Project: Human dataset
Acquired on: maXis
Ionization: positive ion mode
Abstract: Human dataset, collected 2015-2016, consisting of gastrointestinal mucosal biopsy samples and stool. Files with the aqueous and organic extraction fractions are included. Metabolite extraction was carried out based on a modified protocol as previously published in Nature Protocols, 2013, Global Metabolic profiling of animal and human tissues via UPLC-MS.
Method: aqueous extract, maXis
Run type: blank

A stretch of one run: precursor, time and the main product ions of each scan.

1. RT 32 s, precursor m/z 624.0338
393.969 27
413.974 22
455.986 28
475.992 31
477.987 45
540.005 141
558.014 37
622.029 999
624.033 28

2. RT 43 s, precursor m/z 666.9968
270.978 23
289.999 25
393.955 21
455.981 31
540.001 120
558.014 61
622.026 999
623.031 154
624.024 59

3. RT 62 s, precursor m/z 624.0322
393.968 34
413.976 20
455.985 28
475.991 33
477.987 47
540.005 122
558.015 39
622.029 999

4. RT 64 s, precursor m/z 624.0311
331.952 21
393.969 25
415.971 20
475.992 27
477.988 38
540.004 101
558.015 40
622.029 999
624.032 21

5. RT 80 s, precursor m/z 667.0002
130.091 28
269.945 28
413.969 28
415.979 29
540.005 133
558.018 40
622.026 999
623.033 155
624.026 38
625.503 28

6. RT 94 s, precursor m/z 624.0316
393.969 27
455.986 23
475.992 35
477.986 48
540.004 116
558.015 36
622.029 999

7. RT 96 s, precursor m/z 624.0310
393.968 33
455.985 29
475.991 27
477.987 43
540.005 109
558.015 41
622.029 999
624.031 23

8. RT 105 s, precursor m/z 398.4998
115.959 999
133.969 286
247.936 116
292.923 118
295.974 218
329.954 109
331.948 231
353.962 171
393.964 183
395.971 136

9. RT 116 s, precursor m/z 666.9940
191.961 46
203.995 39
373.964 39
472.810 39
475.998 41
477.988 43
540.011 122
622.026 999
623.030 212
624.031 53

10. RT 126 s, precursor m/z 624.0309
393.969 38
413.975 22
415.970 20
455.985 27
475.991 37
477.988 61
540.004 126
558.015 46
622.029 999
624.031 23

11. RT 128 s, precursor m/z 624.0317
393.969 31
455.985 23
475.991 29
477.986 44
540.004 129
558.015 35
622.029 999
624.032 22

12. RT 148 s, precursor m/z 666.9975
192.946 41
445.917 50
455.988 43
477.902 42
540.006 176
602.024 49
613.963 47
622.026 999
623.030 191
624.022 47

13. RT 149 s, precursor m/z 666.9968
254.924 47
267.943 47
393.970 45
477.988 82
505.447 41
505.609 45
540.003 182
558.012 61
622.026 999
623.032 143

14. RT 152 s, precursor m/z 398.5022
115.959 999
150.042 126
247.931 149
254.920 154
271.931 163
272.938 165
290.925 142
327.950 135
373.954 134
393.970 143

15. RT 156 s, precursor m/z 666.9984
212.914 50
331.962 51
336.231 55
477.989 108
540.002 53
579.308 59
622.028 999
622.101 57
623.031 145
624.037 62

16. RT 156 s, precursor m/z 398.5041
115.959 999
128.969 200
131.974 211
133.969 338
229.917 153
309.946 166
331.954 197
333.951 193
355.952 169
393.973 151

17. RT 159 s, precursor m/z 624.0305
393.969 30
415.971 22
455.986 24
475.992 31
477.988 53
540.004 117
558.015 45
622.029 999
624.031 24

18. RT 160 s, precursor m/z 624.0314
393.968 28
413.974 22
455.985 30
475.991 27
477.987 52
540.004 117
558.015 44
622.029 999
624.033 21

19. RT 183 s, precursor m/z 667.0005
205.956 78
416.762 77
464.016 75
469.918 66
477.125 78
511.976 68
519.990 66
540.003 145
622.025 999
623.028 209

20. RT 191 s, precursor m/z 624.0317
393.969 36
413.975 21
415.972 20
455.986 28
475.991 30
477.987 47
540.005 118
558.016 44
622.029 999
624.031 24

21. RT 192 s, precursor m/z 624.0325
393.969 31
455.985 31
475.991 34
477.986 54
540.005 141
541.007 21
558.014 48
622.029 999
624.031 26

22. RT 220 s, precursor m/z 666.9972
304.844 82
339.212 124
346.873 85
477.989 83
540.006 124
551.952 82
582.033 119
620.908 101
622.028 999
623.028 202

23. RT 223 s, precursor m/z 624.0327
331.952 24
393.969 26
413.976 22
455.985 24
475.991 28
477.987 44
540.004 123
558.015 38
622.029 999
624.033 22

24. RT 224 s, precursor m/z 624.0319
393.968 34
413.974 24
415.971 27
455.986 33
475.991 35
477.987 58
540.005 128
558.015 51
622.029 999
624.034 29

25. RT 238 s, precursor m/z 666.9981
426.677 48
475.979 54
477.993 67
539.373 57
540.001 162
541.001 54
558.016 99
622.028 999
623.032 188
624.038 59

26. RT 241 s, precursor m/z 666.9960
187.964 48
246.861 48
353.951 52
393.992 56
477.989 71
540.008 136
621.819 55
622.026 999
623.032 149
624.021 67

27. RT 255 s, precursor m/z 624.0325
331.952 21
393.970 39
415.970 23
455.986 24
475.992 27
477.988 62
540.005 129
541.007 24
558.017 45
622.029 999

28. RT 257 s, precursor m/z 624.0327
393.969 36
413.977 26
415.970 21
455.985 31
475.992 29
477.987 56
540.004 120
558.016 42
622.029 999
624.030 28

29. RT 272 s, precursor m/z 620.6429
331.952 125
393.969 204
413.975 153
415.971 139
455.986 193
475.991 224
477.987 398
540.004 999
541.008 138
558.016 363

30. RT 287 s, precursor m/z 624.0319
393.969 31
413.974 20
415.971 25
455.986 27
475.992 32
477.987 53
540.006 117
558.014 42
622.029 999
624.033 24

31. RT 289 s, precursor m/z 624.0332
351.959 21
393.969 31
413.976 22
455.987 32
475.991 34
477.988 49
540.005 137
541.006 21
558.015 38
622.029 999

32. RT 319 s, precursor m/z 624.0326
393.968 36
413.975 25
455.986 28
475.992 34
477.988 52
540.005 132
558.015 48
622.029 999
624.031 24

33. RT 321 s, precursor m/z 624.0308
393.969 28
413.974 23
415.970 22
455.987 23
475.992 37
477.987 57
540.004 103
558.014 43
622.028 999
624.030 25

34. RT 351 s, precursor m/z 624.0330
351.959 23
393.968 46
413.977 30
455.986 32
475.991 34
477.988 58
540.004 146
558.014 55
622.029 999
624.032 28

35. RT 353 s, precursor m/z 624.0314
393.969 35
415.973 21
455.986 27
475.992 32
477.988 52
540.005 114
558.014 45
622.029 999
624.032 26

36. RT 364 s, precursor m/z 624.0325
393.969 44
413.975 28
415.970 26
455.985 29
475.994 31
477.986 54
540.005 124
558.015 44
622.029 999
624.034 25

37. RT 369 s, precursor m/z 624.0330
393.969 48
413.975 24
455.987 32
475.992 37
477.988 56
540.005 140
541.006 26
558.015 42
622.028 999
624.031 24

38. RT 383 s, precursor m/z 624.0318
331.954 27
393.968 46
413.976 26
455.987 33
475.994 31
477.989 48
540.004 136
558.014 47
622.029 999
624.033 21

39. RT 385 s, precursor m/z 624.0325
393.970 36
413.975 24
415.971 22
455.986 27
475.992 29
477.989 53
540.005 129
558.014 52
622.029 999
624.033 28

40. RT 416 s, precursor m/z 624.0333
331.952 21
393.968 35
415.971 28
455.987 25
475.993 35
477.988 54
540.004 140
558.015 49
622.029 999
624.032 23

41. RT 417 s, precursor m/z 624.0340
393.969 34
413.976 21
415.971 28
455.987 24
475.992 31
477.989 53
540.004 131
558.015 52
622.029 999
624.032 21

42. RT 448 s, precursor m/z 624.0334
331.952 24
393.969 36
413.974 22
455.986 26
475.992 42
477.987 49
540.004 127
558.014 50
622.029 999
624.032 33

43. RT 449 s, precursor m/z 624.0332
331.953 20
393.969 35
413.974 22
455.986 24
475.992 31
477.988 64
540.005 110
558.015 41
622.029 999
624.031 23

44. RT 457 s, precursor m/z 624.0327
393.970 36
413.974 26
415.971 26
455.986 27
475.992 34
477.987 53
540.004 159
558.015 48
622.028 999
624.033 22

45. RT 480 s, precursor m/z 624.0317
331.952 27
393.970 37
415.971 25
455.986 26
475.993 32
477.987 56
540.004 135
541.008 23
558.015 43
622.029 999

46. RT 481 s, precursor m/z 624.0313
393.969 39
413.975 26
415.971 23
455.985 28
475.993 34
477.988 55
540.005 124
558.015 33
622.029 999
624.032 23

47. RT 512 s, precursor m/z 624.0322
393.968 43
413.975 26
415.971 24
455.985 29
475.993 41
477.988 65
540.004 162
541.008 24
558.014 45
622.029 999

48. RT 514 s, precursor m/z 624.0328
331.952 27
393.970 39
413.976 22
455.985 33
475.993 41
477.988 70
540.005 161
558.014 45
622.029 999
624.031 36

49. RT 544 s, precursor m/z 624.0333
393.969 35
415.971 22
455.985 30
475.993 25
477.988 48
540.005 135
558.015 42
622.029 999
624.034 23

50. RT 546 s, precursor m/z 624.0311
393.970 38
455.985 29
475.993 36
477.988 46
540.005 142
558.016 41
622.029 999
624.030 22

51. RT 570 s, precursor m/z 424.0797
105.033 228
149.023 999
149.972 304
167.986 244
181.966 215
219.959 222
221.960 791
239.973 398
248.950 270
278.023 203

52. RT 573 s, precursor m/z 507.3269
235.072 99
243.146 121
264.849 99
287.155 105
344.346 104
355.374 110
402.788 102
419.111 112
422.226 115
507.329 999

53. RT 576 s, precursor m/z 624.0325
331.954 23
393.969 30
415.970 29
455.986 20
475.995 38
477.988 51
540.006 137
558.016 51
622.029 999
624.034 30

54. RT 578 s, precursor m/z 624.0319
331.951 25
393.970 30
413.976 25
455.984 32
475.993 40
477.988 51
540.004 133
558.015 46
622.029 999
624.032 22

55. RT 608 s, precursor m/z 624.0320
393.970 31
455.985 22
475.993 30
477.988 48
540.005 139
541.008 22
558.014 42
622.029 999
624.034 20

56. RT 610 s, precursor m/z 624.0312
331.951 23
393.970 36
415.971 23
455.985 29
475.993 25
477.987 51
540.005 133
558.014 39
622.029 999
624.031 27

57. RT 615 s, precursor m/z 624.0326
393.968 38
413.976 24
455.986 35
475.992 30
477.987 62
540.006 145
541.009 21
558.016 48
622.029 999
624.031 30

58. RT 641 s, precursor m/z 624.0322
393.968 36
413.975 25
415.972 20
455.985 32
475.991 31
477.987 53
540.005 137
558.016 52
622.029 999
624.034 28

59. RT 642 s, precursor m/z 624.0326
331.955 25
393.970 44
413.975 22
455.986 39
475.992 39
477.988 66
540.005 133
558.015 40
622.029 999

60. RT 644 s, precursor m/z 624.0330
393.969 41
413.978 21
455.987 24
475.992 38
477.987 53
540.005 131
558.016 44
622.029 999
624.032 21

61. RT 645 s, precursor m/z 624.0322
289.942 25
393.970 30
413.975 29
455.984 33
475.991 39
477.990 75
540.005 124
558.015 49
622.029 999
624.033 28

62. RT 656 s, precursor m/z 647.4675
237.109 84
309.209 88
416.337 85
436.748 91
461.952 88
479.984 99
501.933 89
531.262 86
644.009 100
647.465 999

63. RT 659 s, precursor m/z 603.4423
154.932 76
162.905 84
198.136 83
229.052 80
279.889 75
366.286 85
402.697 125
503.105 83
523.356 79
603.444 999

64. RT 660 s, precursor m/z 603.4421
116.054 71
149.106 82
183.048 71
183.102 68
275.823 66
348.705 78
466.744 75
567.311 69
596.278 66
603.445 999

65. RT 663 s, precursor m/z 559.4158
133.992 84
149.034 128
150.062 81
218.967 95
332.880 86
364.212 86
389.480 100
399.131 86
512.616 79
559.416 999

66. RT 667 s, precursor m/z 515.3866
136.062 101
139.889 141
310.738 103
322.013 108
338.199 116
394.806 106
404.750 103
406.804 128
465.119 111
515.389 999

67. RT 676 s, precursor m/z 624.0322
393.970 31
455.984 27
475.990 28
477.987 50
540.005 111
558.015 48
622.029 999
624.031 35

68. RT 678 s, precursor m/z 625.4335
393.968 45
413.973 41
455.991 40
475.992 43
477.987 69
540.005 139
541.006 64
558.017 57
622.028 999
623.031 313

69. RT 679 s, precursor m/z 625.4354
289.942 27
393.966 33
455.990 35
475.993 31
477.987 58
540.004 97
541.010 59
558.012 40
622.028 999
623.031 309

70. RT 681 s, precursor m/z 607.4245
113.977 389
142.006 423
159.979 444
169.999 750
188.012 485
198.032 407
310.159 999
311.164 544
329.176 431
347.188 485

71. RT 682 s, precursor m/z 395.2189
158.993 881
167.035 343
170.995 603
173.011 525
174.990 999
184.984 706
185.008 520
189.004 584
199.001 519
331.175 349

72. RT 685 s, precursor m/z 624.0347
331.954 25
393.970 37
415.973 27
455.986 29
475.992 37
477.988 67
540.004 159
558.016 46
622.029 999
624.033 29

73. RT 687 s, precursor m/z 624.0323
331.953 23
393.970 40
415.970 23
455.984 30
475.991 32
477.988 67
540.006 124
558.016 44
622.029 999
624.034 26

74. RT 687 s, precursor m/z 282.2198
106.067 111
134.096 723
135.098 156
208.885 137
210.883 121
211.135 237
215.889 149
220.867 107
233.901 217
282.218 999

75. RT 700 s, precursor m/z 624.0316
331.953 26
393.969 36
455.985 34
475.992 44
477.988 65
540.004 162
541.006 28
558.016 52
622.029 999
624.032 33

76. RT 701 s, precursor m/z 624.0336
331.952 23
393.968 40
413.975 28
415.970 26
455.985 30
475.992 32
477.988 57
540.005 139
558.015 57
622.029 999

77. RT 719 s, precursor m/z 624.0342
393.968 33
413.975 32
415.971 23
455.987 42
475.993 25
477.987 52
540.004 135
558.014 45
622.029 999
624.032 29

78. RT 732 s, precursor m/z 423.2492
130.999 627
158.994 859
160.988 568
170.994 993
173.009 894
174.990 999
184.983 837
185.009 783
198.999 525
359.204 623

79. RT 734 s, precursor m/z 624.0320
393.970 28
415.970 23
455.987 24
475.990 27
477.987 55
540.005 128
558.016 36
622.029 999
624.034 26

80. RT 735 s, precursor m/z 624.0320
351.958 25
393.969 49
413.975 30
415.973 21
455.989 26
475.992 45
477.988 71
540.004 149
558.015 62
622.029 999

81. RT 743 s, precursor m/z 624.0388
331.954 32
393.973 47
413.979 30
455.990 35
475.996 40
477.992 65
540.011 152
558.023 64
622.035 999
624.039 30

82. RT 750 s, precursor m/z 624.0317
393.967 34
413.975 33
415.974 27
455.987 32
475.993 39
477.989 54
540.004 148
541.006 28
558.015 55
622.029 999

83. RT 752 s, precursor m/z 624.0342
331.954 22
393.969 32
413.976 24
455.986 33
475.993 46
477.989 59
540.005 121
541.005 23
558.015 50
622.030 999

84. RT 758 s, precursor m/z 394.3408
130.996 95
134.094 134
158.993 167
170.995 110
174.988 125
184.984 85
185.003 95
189.005 102
313.163 102
394.340 999

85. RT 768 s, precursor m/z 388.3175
98.976 96
120.097 117
121.028 131
131.984 108
149.022 999
167.059 100
179.928 112
190.093 112
251.909 121
261.894 115

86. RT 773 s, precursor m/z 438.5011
149.024 111
158.994 114
170.011 111
173.005 107
174.987 119
213.049 106
242.278 127
259.106 109
350.207 129
438.501 999

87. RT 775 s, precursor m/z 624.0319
393.969 41
413.977 33
415.972 26
455.986 28
475.994 37
477.988 51
540.006 149
558.017 60
622.029 999
624.031 26

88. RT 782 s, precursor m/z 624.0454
393.979 27
413.983 26
415.979 22
455.994 39
476.004 22
477.995 64
540.013 141
558.028 45
622.041 999
624.046 29

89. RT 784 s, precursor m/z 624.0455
331.958 34
393.976 49
413.982 31
455.994 33
476.001 57
477.998 69
540.016 124
558.025 46
622.041 999
624.045 40

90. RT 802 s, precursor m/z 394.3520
134.098 168
149.023 91
184.890 108
227.139 92
322.255 108
323.266 236
324.268 92
331.184 94
351.197 85
394.353 999

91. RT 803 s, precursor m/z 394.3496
134.098 163
137.165 54
163.108 45
163.908 43
170.999 63
174.989 59
243.184 43
313.174 44
322.254 63
394.351 999

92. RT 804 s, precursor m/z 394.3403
106.063 6
134.094 159
135.097 22
158.995 7
185.007 7
283.224 7
322.247 71
323.252 68
324.254 12
394.340 999

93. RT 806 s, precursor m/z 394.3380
134.093 171
135.097 20
322.244 57
323.251 48
324.256 11
394.338 999

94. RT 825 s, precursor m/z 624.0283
393.965 45
413.972 35
455.982 41
475.988 57
477.983 58
540.000 142
541.004 29
558.011 56
622.023 999
624.026 40

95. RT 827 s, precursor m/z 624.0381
331.955 20
393.976 38
415.974 22
455.991 33
475.998 35
477.993 68
540.011 131
558.021 54
622.035 999
624.038 23

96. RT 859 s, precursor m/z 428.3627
107.960 61
158.954 214
180.861 64
185.975 61
190.889 85
255.045 61
327.207 155
382.293 69
426.348 107
428.362 999

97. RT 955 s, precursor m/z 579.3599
170.961 119
246.001 124
247.087 145
319.238 156
327.236 191
328.232 173
561.497 145
577.416 126
577.550 126
579.356 999

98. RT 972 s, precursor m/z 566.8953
158.965 942
216.940 93
226.952 999
231.984 85
250.943 88
252.871 111
268.949 88
294.941 192
295.972 80
356.032 88

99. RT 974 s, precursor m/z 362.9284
91.056 104
129.945 98
136.095 104
158.964 999
161.110 103
182.895 126
226.949 304
247.088 98
261.147 104
302.143 143

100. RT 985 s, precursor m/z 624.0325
393.971 28
455.988 21
475.993 24
477.988 55
540.005 116
558.017 38
622.029 999
624.031 28
